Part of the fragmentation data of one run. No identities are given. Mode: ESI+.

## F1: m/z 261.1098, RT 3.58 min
#Ion m/z	intensity
98.0672	52
109.0816	48
121.0974	100
126.9864	48
129.0874	13
181.1196	39
199.1290	36
226.1472	36
227.1618	21
235.0828	27
238.7700	44
242.0898	31
244.9750	20
245.0870	28
245.1119	37
261.1138	73

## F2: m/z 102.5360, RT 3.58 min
#Ion m/z	intensity
88.0235	100
96.1143	13
97.0305	55
97.0878	17
97.1108	20

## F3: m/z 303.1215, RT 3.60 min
#Ion m/z	intensity
94.0402	15
112.9925	18
131.0508	12
135.0775	21
137.0587	100
138.0675	15
139.0690	12
141.0240	16
147.0986	6
151.0647	19
152.0802	16
163.1220	17
177.1261	15
179.1053	12
181.0621	13
181.1169	14
181.1357	15
182.0706	10
194.9573	12
211.0797	15
227.1349	13
233.1483	13
241.0826	25
241.1412	10
245.1555	12
253.0937	11
258.8856	8
267.2005	8
268.2121	13
273.1113	14
283.1632	13
284.1686	13
285.2712	13
286.0844	15
301.1669	13
303.1173	12

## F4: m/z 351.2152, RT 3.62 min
#Ion m/z	intensity
97.0619	30
107.0811	19
133.0910	25
152.1049	23
157.1028	19
183.1290	25
186.1138	27
187.1458	24
190.0286	24
215.0785	20
222.9688	25
227.1379	18
233.0664	32
239.1358	17
247.0360	27
253.1127	25
259.1032	31
277.0977	27
289.1625	23
290.9128	19
296.1477	20
297.1714	24
307.2520	17
309.0352	21
311.0374	27
314.0598	30
315.1600	25
322.1793	23
332.1428	17
333.1943	23
333.2197	30
333.2959	20
335.1895	21
349.1476	24
349.1992	18
351.2125	100

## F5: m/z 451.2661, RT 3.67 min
#Ion m/z	intensity
157.0921	26
169.0890	25
179.1053	27
181.0527	29
187.1213	38
202.0798	23
225.0306	32
239.0896	23
252.8692	30
265.0666	26
265.1410	33
277.1307	22
284.1508	22
287.1596	36
308.1167	23
316.0676	28
337.1577	22
347.1779	27
352.0361	29
355.1237	25
368.1430	21
375.2024	27
377.1688	24
379.1869	28
397.1877	29
399.2260	37
414.1955	30
417.2169	28
429.1356	29
432.2959	29
433.2098	24
433.2531	28
436.2688	26
443.2557	25
449.2447	37
451.2611	100

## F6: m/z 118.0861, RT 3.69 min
#Ion m/z	intensity
77.3588	23
118.0867	100

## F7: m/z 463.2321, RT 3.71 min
#Ion m/z	intensity
127.1119	39
135.0382	41
145.0591	40
167.1069	44
185.1008	37
185.1305	35
189.1269	73
191.1115	46
200.1290	42
209.1633	36
215.0690	36
233.1543	40
237.1447	44
247.1328	36
249.1150	38
257.1548	43
281.1590	46
283.1683	84
292.2842	42
303.0430	38
304.1584	44
307.1699	67
308.1740	93
330.1060	42
349.1757	100
349.2144	37
350.1747	48
373.1765	40
392.2500	40
398.1304	38
409.1937	76
416.0544	37
419.2070	37
426.1180	36
461.3712	44
463.2266	65

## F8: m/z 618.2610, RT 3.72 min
#Ion m/z	intensity
133.0863	23
166.1523	26
179.0736	25
182.0571	25
190.1278	31
193.0577	26
203.0304	55
211.0739	30
219.0793	21
225.1439	27
229.1406	25
243.1023	21
248.1433	25
258.0769	21
275.0793	32
283.1430	28
329.1207	24
333.1833	25
335.0947	26
347.2075	21
383.2350	28
386.1359	25
397.9599	26
399.1107	23
401.1826	22
401.2184	26
407.2056	21
410.1916	34
486.9654	21
567.2157	31
578.7169	31
595.1346	37
599.3272	22
614.7328	25
615.2385	24
618.2599	100

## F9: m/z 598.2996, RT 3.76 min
#Ion m/z	intensity
105.0461	28
127.0761	19
135.0845	23
141.0595	27
146.0829	19
167.0720	17
174.0651	17
178.0481	21
181.0569	31
184.0750	100
185.0772	32
191.0721	17
192.0731	19
204.8361	23
209.0784	23
214.0564	20
217.0949	18
234.0873	19
255.0553	25
263.0918	21
266.1391	20
279.1234	19
292.1077	20
305.0920	21
316.1208	24
333.1364	20
337.2126	24
351.1156	19
356.1286	17
370.1254	22
475.1152	18
528.3988	17
579.2323	25
595.2920	19
596.3469	39
598.2933	93

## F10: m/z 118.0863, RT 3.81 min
#Ion m/z	intensity
105.5173	16
118.0882	100

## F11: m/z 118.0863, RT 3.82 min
#Ion m/z	intensity
100.0419	22
118.0875	100

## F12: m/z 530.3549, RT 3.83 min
#Ion m/z	intensity
84.0803	28
89.0591	22
98.0653	22
103.0769	20
110.0743	14
129.0919	17
142.0813	20
147.0996	18
151.0745	16
165.0906	16
167.0710	20
175.0526	16
203.1495	16
223.1350	20
245.1151	14
253.1728	20
255.1219	16
271.1994	24
272.0906	18
283.1632	20
286.1348	19
287.0435	18
301.1187	14
321.1240	21
324.2344	15
327.1295	24
335.7011	21
374.0367	14
381.2220	20
385.1250	18
475.2884	15
495.2424	14
518.9947	14
520.1780	17
528.2844	17
530.3525	100

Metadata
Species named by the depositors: Homo sapiens
Mass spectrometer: maXis
Preparation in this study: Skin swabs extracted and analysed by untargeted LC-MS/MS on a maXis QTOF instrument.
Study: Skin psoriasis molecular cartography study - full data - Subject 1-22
